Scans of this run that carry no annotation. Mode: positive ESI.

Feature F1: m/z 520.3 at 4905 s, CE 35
strong (>30%): 184.0 502.3

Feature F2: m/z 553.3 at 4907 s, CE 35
strong (>30%): 535.4 534.6 543.7
medium (5-30%): 455.2 361.0 536.4 389.5 365.3 485.8 507.3 227.2 209.2 423.5 402.8 405.5 413.3 510.4 491.3 509.2 460.4 494.4 517.4 293.0 363.6 553.2 466.8 524.6 281.0 219.2 451.6 316.0 430.9 286.2 261.1 255.3 323.4

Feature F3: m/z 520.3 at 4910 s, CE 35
strong (>30%): 184.0 502.4

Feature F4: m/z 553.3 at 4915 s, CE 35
strong (>30%): 535.3 534.2 493.2 508.6 480.4
medium (5-30%): 495.4 393.4 293.2 283.2 275.1 477.6 479.0 494.3 525.0 351.1 507.3 482.3 405.2 265.5 365.2 409.2 232.8 421.3 321.1 485.8 223.1 420.1 377.0 491.4 302.1 506.4 383.7 462.2 366.3 192.1 193.0

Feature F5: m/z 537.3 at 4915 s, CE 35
strong (>30%): 375.3 259.0 185.0 519.3
medium (5-30%): 502.5 376.2 240.2 337.3 429.2 527.9 280.5 275.1 507.2 520.4 501.1 369.4 281.3 279.8 368.7 317.3 184.0 447.5 203.0 361.3 241.6 330.5
weak (<5%): 456.4

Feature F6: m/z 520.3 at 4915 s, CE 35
strong (>30%): 504.3 184.0 185.0 186.0

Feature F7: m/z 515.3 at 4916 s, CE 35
strong (>30%): 497.3 506.9 349.5 330.4 309.1 207.3 399.5 446.3 255.1 461.5 261.4 275.3 480.3 487.2
medium (5-30%): 437.1 455.1 368.3 361.1 158.2 188.2 163.0 212.9 320.0 385.1 229.2 367.3

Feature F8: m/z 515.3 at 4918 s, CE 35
strong (>30%): 469.7 487.7 467.3 497.5 353.5 465.3 295.2
medium (5-30%): 473.2 369.3

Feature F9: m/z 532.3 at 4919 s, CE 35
strong (>30%): 515.4 277.1 282.4
medium (5-30%): 497.3 354.3 353.5 283.4 498.2 262.2 460.1 477.3 434.3 278.6 492.5 305.3 459.3 373.3 253.0 343.5 532.7 429.5 198.8 442.8 474.5 475.5 294.3 479.5 311.0 259.1 404.6 473.7 197.1 417.2 489.0 445.2 255.3

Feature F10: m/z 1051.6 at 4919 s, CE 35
strong (>30%): 959.2 792.0 788.9 973.7 767.9
medium (5-30%): 331.5 727.0 577.6

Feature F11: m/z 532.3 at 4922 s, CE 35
strong (>30%): 353.2 515.1 514.2 282.3
medium (5-30%): 497.5 395.5 482.6 271.2 484.4 404.9 489.2 243.2 335.6 275.3 399.3 402.6 447.9 286.1 419.3 491.6 283.2 488.3 437.5 470.7
weak (<5%): 381.1 490.6

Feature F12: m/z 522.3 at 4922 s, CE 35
strong (>30%): 184.0 504.4 185.0
medium (5-30%): 186.1 503.4
weak (<5%): 502.5

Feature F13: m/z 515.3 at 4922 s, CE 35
strong (>30%): 488.3 497.5 394.4 389.6 486.6
medium (5-30%): 473.3 506.4 459.4 396.2 353.3 271.2 258.1 425.3

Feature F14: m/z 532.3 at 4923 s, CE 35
strong (>30%): 354.2 353.2 515.5 277.3 282.2 532.7
medium (5-30%): 404.5 336.4 261.1 262.0 196.3 459.1 525.6 460.4 401.2 491.9 497.1 174.5 500.9 210.8 244.1 361.4 385.3 263.4 498.5 276.0 351.5 487.2 264.2 151.0 317.4 473.4 268.3 296.3 477.3 294.4

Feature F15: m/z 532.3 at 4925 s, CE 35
strong (>30%): 353.2 282.2 196.0
medium (5-30%): 514.2 486.1 514.9 335.3 487.3 504.7 449.4 283.4 405.5 368.2 480.4 496.5 378.4 261.2 497.4 214.0 464.9 169.3 442.4 522.8 509.8 532.4 489.7 239.1 370.1
weak (<5%): 333.9 516.4

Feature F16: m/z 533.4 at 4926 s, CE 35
strong (>30%): 277.1 515.7 354.2 498.3
medium (5-30%): 336.2 283.5 497.7 489.4 282.5 520.0 262.2 468.0 353.3 295.2 213.0 484.3 196.0 525.5 453.3 378.6 516.3 351.2 404.4 348.9 345.4 473.2 475.2 463.9 311.2 470.0 395.0 261.4
weak (<5%): 487.4 265.1 403.4 463.2

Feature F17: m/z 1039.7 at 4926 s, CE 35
strong (>30%): 520.3 502.5
medium (5-30%): 703.2 534.3
weak (<5%): 980.1

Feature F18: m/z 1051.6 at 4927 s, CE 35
strong (>30%): 977.2 889.8 503.7 972.7 606.6
medium (5-30%): 727.0

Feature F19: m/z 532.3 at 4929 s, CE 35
strong (>30%): 353.2
medium (5-30%): 195.8 282.4 514.1 497.4 510.6 515.4 469.3 261.4 378.7 523.7 350.9 516.3 412.3
weak (<5%): 487.4 232.8 212.8

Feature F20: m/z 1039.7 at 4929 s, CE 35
strong (>30%): 520.2 502.5
medium (5-30%): 703.3 534.3

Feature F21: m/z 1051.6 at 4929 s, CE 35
strong (>30%): 535.3 789.0 606.3 534.4 652.5 791.4 727.2
medium (5-30%): 989.7

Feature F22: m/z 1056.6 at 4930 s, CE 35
strong (>30%): 1038.4 1022.5 712.1 626.4
medium (5-30%): 681.3

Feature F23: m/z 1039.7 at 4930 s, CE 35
strong (>30%): 520.3 502.4 521.3
medium (5-30%): 703.3 503.4 704.4 534.2

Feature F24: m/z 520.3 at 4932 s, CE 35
strong (>30%): 184.0 502.3

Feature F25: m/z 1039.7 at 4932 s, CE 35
strong (>30%): 520.3 502.4
medium (5-30%): 703.2 534.3

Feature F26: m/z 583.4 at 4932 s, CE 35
strong (>30%): 491.3
medium (5-30%): 221.1 565.5 425.4 399.4 375.2
weak (<5%): 377.3 364.3 477.4 547.5

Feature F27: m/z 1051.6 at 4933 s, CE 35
strong (>30%): 889.3 853.5 791.8 883.2 532.3
medium (5-30%): 514.6 961.2 940.9 551.5 655.8 453.0 959.3 973.4 997.4 906.8 1033.1

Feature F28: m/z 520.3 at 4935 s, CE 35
strong (>30%): 183.9 502.4

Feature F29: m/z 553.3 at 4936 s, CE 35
strong (>30%): 535.4 534.4 493.1
medium (5-30%): 371.3 393.8 500.1 495.4 479.1 292.8 227.1 423.3 521.4 262.8 365.3 347.2 344.5 509.4 323.1 419.3 530.6 317.1 476.6 379.3 503.2 522.5 311.4 516.4 491.6 398.1 485.5 236.3 184.9 202.0 487.9 421.6 426.1

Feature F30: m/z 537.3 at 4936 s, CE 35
strong (>30%): 375.3 502.3 317.2
medium (5-30%): 519.2 520.3 240.1 275.0 279.8 527.9 293.1 184.0 507.4 360.7 528.6 337.4 185.0 387.9 281.5 376.3 259.1 503.3 521.3 318.2 280.8 368.5 479.3 369.2
weak (<5%): 203.1 505.3 363.0 500.7 319.2 447.4

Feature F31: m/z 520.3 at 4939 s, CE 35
strong (>30%): 184.0 502.4

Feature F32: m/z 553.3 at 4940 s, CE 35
strong (>30%): 517.5 535.4 491.5 473.7 419.4 349.4 464.4 478.0
medium (5-30%): 266.4 534.6 309.3 461.5 317.4 237.8 217.1 265.4 435.3 283.2 291.2 465.3 327.2 199.2 168.8 434.4 405.4 365.3 343.1 425.3 267.3 426.2 457.4 326.3 437.3 524.2 495.5 407.0

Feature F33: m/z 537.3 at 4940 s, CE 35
strong (>30%): 375.3 520.5
medium (5-30%): 519.4 317.3 259.1 184.1 502.3 275.0 368.8 518.3 376.2 185.0 358.6 429.2 481.5 503.1 477.5 521.5 280.7 240.1 282.4 491.2 528.0 245.2 507.1 241.2
weak (<5%): 247.5 482.4 293.3 430.3 431.1

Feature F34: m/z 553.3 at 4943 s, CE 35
strong (>30%): 535.5 507.3
medium (5-30%): 265.3 534.7 508.6 378.3 293.2 183.2 494.6 317.4 534.0 292.3 347.2 184.5 496.6 450.9 311.2 449.2 521.2 395.1 493.4 478.5 524.5 472.8 410.3 305.5 423.4 355.3 490.6 464.1 326.4 270.4 489.3 381.2 414.1 181.2

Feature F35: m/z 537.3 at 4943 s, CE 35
strong (>30%): 375.4 519.5 185.0
medium (5-30%): 317.3 281.4 502.4 369.1 279.6 522.8 450.5 518.8 337.2 455.9 503.3 258.9 508.5 271.3 376.2 184.0 521.6 378.0 495.6 240.2 517.5 407.9 481.2 199.0 492.2 507.6 491.4 520.2 238.8
weak (<5%): 393.1 472.5 275.1 197.1

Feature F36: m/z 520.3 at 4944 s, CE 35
strong (>30%): 184.0 504.5 185.0 186.1
medium (5-30%): 503.8
weak (<5%): 502.4

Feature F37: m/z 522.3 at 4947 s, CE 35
strong (>30%): 504.4 184.0 185.0 186.1
medium (5-30%): 503.5

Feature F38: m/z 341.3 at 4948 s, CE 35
strong (>30%): 325.2
medium (5-30%): 307.2

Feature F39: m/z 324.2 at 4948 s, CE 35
strong (>30%): 268.1

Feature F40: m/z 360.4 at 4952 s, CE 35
strong (>30%): 240.2 118.9 242.3
medium (5-30%): 342.3 116.9

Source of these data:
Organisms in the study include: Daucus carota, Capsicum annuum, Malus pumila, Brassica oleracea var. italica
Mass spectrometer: LTQ-FT (Thermo Fisher Scientific)
Sample: tissue: fruit; organism: Capsicum annuum; isolate: KDRI2022_SE62_KP009
Title: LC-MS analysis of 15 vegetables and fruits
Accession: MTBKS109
